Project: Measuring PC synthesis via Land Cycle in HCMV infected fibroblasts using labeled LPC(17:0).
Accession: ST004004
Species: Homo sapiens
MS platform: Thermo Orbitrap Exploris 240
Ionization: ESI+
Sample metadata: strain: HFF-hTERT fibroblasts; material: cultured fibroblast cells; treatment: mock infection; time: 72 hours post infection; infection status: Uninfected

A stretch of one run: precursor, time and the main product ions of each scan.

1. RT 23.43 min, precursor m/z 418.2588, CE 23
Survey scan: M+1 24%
mz = [125.1072, 202.0894, 228.9618, 305.6951];
int = [33, 59, 100, 35];

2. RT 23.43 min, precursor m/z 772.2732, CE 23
mz = [97.9610, 135.1543, 202.0893, 295.1037, 334.6642, 368.1259, 369.1213, 388.4181, 396.7813, 488.6938, 538.6544];
int = [66, 67, 100, 90, 55, 61, 55, 59, 56, 54, 76];

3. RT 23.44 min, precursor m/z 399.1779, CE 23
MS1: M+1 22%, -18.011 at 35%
mz = [75.8995, 117.9913, 230.9675, 240.9597, 308.7826, 310.7768, 385.2039, 399.1778];
int = [2, 2, 2, 2, 2, 2, 2, 100];

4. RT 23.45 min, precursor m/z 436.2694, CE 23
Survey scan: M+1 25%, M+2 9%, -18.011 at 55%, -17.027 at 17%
mz = [67.8002, 125.2527, 142.2291, 165.3598, 207.6488, 218.3200, 327.8059, 353.6358, 431.1449];
int = [84, 72, 74, 96, 84, 83, 76, 100, 81];

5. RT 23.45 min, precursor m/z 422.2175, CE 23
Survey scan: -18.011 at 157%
mz = [55.0112, 88.9783, 124.1227, 170.9729, 220.1264, 220.2266, 244.9397, 248.1133];
int = [63, 100, 61, 66, 60, 64, 63, 71];

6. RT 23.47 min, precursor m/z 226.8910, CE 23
mz = [53.8398, 77.1378, 90.9768, 160.6982, 202.0893, 203.4612, 205.3717, 226.8909];
int = [52, 45, 46, 52, 83, 52, 43, 100];

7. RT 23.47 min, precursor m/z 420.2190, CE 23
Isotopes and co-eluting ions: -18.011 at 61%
mz = [84.1159, 106.9086, 205.1898, 216.8463, 228.9714];
int = [84, 84, 72, 79, 100];

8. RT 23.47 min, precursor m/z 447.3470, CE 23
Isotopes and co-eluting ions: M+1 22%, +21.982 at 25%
mz = [138.0214, 160.8106, 183.9208, 278.3110, 339.1219, 380.9128, 429.1463];
int = [66, 61, 92, 64, 61, 63, 100];

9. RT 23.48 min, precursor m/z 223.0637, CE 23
mz = [88.9790, 135.0805, 202.0893, 223.0636];
int = [17, 17, 21, 100];

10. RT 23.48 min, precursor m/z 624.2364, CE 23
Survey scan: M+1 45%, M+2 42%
mz = [80.9477, 93.9160, 124.8936, 160.8989, 232.9184, 254.8103, 266.7428, 269.2608, 320.9218, 529.0526];
int = [85, 98, 100, 91, 87, 99, 90, 85, 91, 89];

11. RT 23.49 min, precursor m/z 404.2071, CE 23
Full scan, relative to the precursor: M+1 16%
mz = [61.0352, 89.8594, 183.1117, 202.0895, 228.9676, 270.9412, 335.2824];
int = [61, 52, 66, 100, 59, 51, 51];

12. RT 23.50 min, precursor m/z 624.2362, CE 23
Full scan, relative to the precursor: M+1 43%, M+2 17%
mz = [119.0985, 198.9719, 246.8874, 365.2511];
int = [87, 100, 76, 96];

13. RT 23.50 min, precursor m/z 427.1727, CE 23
mz = [139.9057, 179.0662, 206.7793, 228.9623, 417.3904, 427.1731];
int = [21, 23, 25, 31, 22, 100];

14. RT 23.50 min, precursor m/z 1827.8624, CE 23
mz = [176.5399, 322.9574, 858.4388, 1010.5817, 1065.9462, 1198.7631, 1423.8494];
int = [79, 69, 77, 98, 100, 84, 100];

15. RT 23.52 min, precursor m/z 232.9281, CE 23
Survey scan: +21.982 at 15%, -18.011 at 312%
mz = [57.9031, 75.9649, 84.0095, 185.9736, 202.0894, 227.1361, 228.9665, 232.9282];
int = [57, 52, 55, 60, 100, 54, 67, 66];

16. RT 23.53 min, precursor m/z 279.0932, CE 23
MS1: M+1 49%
mz = [87.9739, 149.0411, 169.8478, 222.1365, 234.2432, 268.9066, 279.0932];
int = [6, 6, 6, 6, 6, 6, 100];

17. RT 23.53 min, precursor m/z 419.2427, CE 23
mz = [55.1034, 55.1828, 56.4622, 78.9746, 89.8343, 102.4199, 113.1717, 123.7448, 160.7998, 202.0894];
int = [53, 53, 53, 57, 64, 59, 66, 61, 56, 100];

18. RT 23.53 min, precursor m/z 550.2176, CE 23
mz = [123.8626, 238.1216, 286.7145, 293.3403, 356.0348, 358.4016, 370.9460, 489.2516];
int = [100, 87, 95, 93, 84, 78, 86, 95];

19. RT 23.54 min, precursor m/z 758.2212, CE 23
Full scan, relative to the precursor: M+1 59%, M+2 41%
mz = [107.9437, 107.9668, 149.0454, 167.0551, 221.0849, 224.8682, 225.0432, 228.9597, 239.0954, 281.0508, 295.1031, 299.0616, 338.9859, 341.0195, 354.7371, 355.0696, 359.0280, 415.0366, 429.0886, 452.9075, 503.1076, 562.8799, 578.7346, 582.1450, 758.2252];
int = [4, 7, 11, 6, 18, 4, 7, 5, 15, 36, 8, 100, 5, 11, 5, 35, 32, 42, 63, 5, 58, 5, 4, 5, 5];

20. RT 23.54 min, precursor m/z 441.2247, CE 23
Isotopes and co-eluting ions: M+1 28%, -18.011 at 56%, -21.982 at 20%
mz = [63.9602, 70.9848, 127.1642, 165.0871, 441.2245];
int = [3, 4, 4, 3, 100];

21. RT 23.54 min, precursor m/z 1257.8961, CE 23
mz = [202.0893, 224.2502, 228.9589, 228.9725, 229.8423, 324.0509, 599.5239, 755.3900, 879.6046, 1078.3960, 1117.3425];
int = [88, 47, 100, 89, 46, 50, 46, 51, 49, 56, 50];

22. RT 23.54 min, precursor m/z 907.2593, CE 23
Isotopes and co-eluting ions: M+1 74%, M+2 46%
mz = [107.9669, 216.1350, 336.2021, 342.2824, 355.0714, 462.8994, 527.2332, 593.5134, 627.8707, 639.8931, 814.4130];
int = [89, 62, 67, 67, 100, 60, 68, 68, 61, 65, 67];

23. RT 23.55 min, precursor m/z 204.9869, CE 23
mz = [88.9783, 102.0037, 204.9872];
int = [15, 10, 100];

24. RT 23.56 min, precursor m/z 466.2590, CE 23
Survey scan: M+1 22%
mz = [63.8830, 167.2006, 202.0894, 228.9702, 266.9616];
int = [68, 79, 100, 71, 65];

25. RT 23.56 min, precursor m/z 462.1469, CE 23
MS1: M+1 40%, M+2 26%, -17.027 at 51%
mz = [56.9876, 145.1393, 214.8384, 228.9633, 268.8803];
int = [45, 48, 51, 100, 45];

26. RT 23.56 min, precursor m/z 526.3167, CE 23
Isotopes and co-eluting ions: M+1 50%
mz = [68.9451, 109.9424, 202.0893, 234.7626, 239.1796, 256.8906];
int = [49, 49, 100, 43, 46, 47];

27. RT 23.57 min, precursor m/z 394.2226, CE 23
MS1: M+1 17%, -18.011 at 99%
mz = [81.9990, 96.9132, 228.9688, 364.0363, 389.3521];
int = [45, 44, 100, 49, 50];

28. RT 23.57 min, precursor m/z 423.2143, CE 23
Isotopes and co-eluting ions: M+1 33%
mz = [62.9764, 131.1252, 181.0496, 202.0895, 228.9657, 234.0906, 423.2142];
int = [6, 7, 7, 14, 14, 7, 100];

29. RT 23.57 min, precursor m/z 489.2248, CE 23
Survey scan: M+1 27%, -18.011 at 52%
mz = [94.9319, 131.9299, 168.8895, 228.9677, 375.0681, 418.9945, 473.0045, 489.2249];
int = [5, 6, 5, 11, 5, 6, 5, 100];

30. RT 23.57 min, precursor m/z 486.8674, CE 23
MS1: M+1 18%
mz = [120.8722, 202.0894, 219.0365, 338.2792];
int = [57, 100, 57, 56];

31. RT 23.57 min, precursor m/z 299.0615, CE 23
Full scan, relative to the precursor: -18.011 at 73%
mz = [52.0206, 219.7481, 225.1278, 265.7967, 299.0628];
int = [77, 81, 100, 78, 97];

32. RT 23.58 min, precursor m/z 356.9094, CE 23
mz = [52.9277, 253.7341, 285.0087, 311.0492];
int = [100, 98, 95, 94];

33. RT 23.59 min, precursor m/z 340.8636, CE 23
mz = [103.0882, 118.0496, 173.0962, 173.7992, 202.0775, 290.1463];
int = [17, 19, 25, 16, 100, 17];

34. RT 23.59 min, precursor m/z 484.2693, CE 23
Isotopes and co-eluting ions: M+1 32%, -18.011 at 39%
mz = [58.1324, 61.4857, 63.4163, 64.2188, 64.7035, 68.2550, 69.0529, 69.8590, 73.4723, 74.2109, 75.5867, 97.5400, 100.2358, 131.3262, 199.2742, 202.0781, 222.3476, 282.6647, 484.2754];
int = [19, 15, 16, 15, 15, 18, 17, 15, 17, 16, 18, 15, 16, 19, 17, 100, 17, 20, 46];

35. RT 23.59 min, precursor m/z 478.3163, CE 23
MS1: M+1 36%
mz = [57.9468, 63.9651, 115.0901, 116.9546, 146.1912, 161.8997, 187.9273, 202.0779, 262.2043, 277.3269, 373.2483, 450.8115];
int = [14, 16, 17, 16, 15, 15, 16, 100, 14, 14, 14, 15];

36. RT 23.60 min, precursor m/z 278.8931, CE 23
mz = [100.9341, 101.1104, 168.9251, 175.0385, 202.0775, 228.9680, 246.9560];
int = [14, 14, 15, 13, 100, 18, 17];

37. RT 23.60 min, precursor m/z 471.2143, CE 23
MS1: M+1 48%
mz = [50.9445, 202.0778, 228.9579, 228.9725, 237.0089, 241.8583, 370.0089, 399.4913, 471.2144];
int = [16, 100, 30, 35, 18, 15, 17, 16, 66];

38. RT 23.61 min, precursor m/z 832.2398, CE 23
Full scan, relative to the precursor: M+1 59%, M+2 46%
mz = [90.0012, 93.9025, 129.1611, 202.0778, 221.0845, 228.9702, 239.0949, 260.8413, 281.0509, 299.0623, 355.0698, 359.0282, 362.0149, 366.2045, 415.0377, 429.0889, 439.4187, 503.1067, 729.5358];
int = [9, 11, 9, 58, 21, 17, 13, 10, 11, 36, 100, 11, 10, 9, 18, 19, 9, 12, 10];

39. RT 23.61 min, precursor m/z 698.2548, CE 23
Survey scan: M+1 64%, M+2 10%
mz = [202.0776, 221.1277, 229.9324, 295.1030, 362.3774, 369.1229, 372.8542, 377.7370, 471.1864, 619.4382];
int = [100, 14, 12, 17, 12, 14, 13, 14, 13, 13];

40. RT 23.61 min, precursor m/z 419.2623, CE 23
mz = [65.9858, 94.0805, 148.8201, 202.0776, 224.1157, 308.3813, 309.1389, 396.1972];
int = [17, 17, 18, 100, 21, 22, 20, 20];
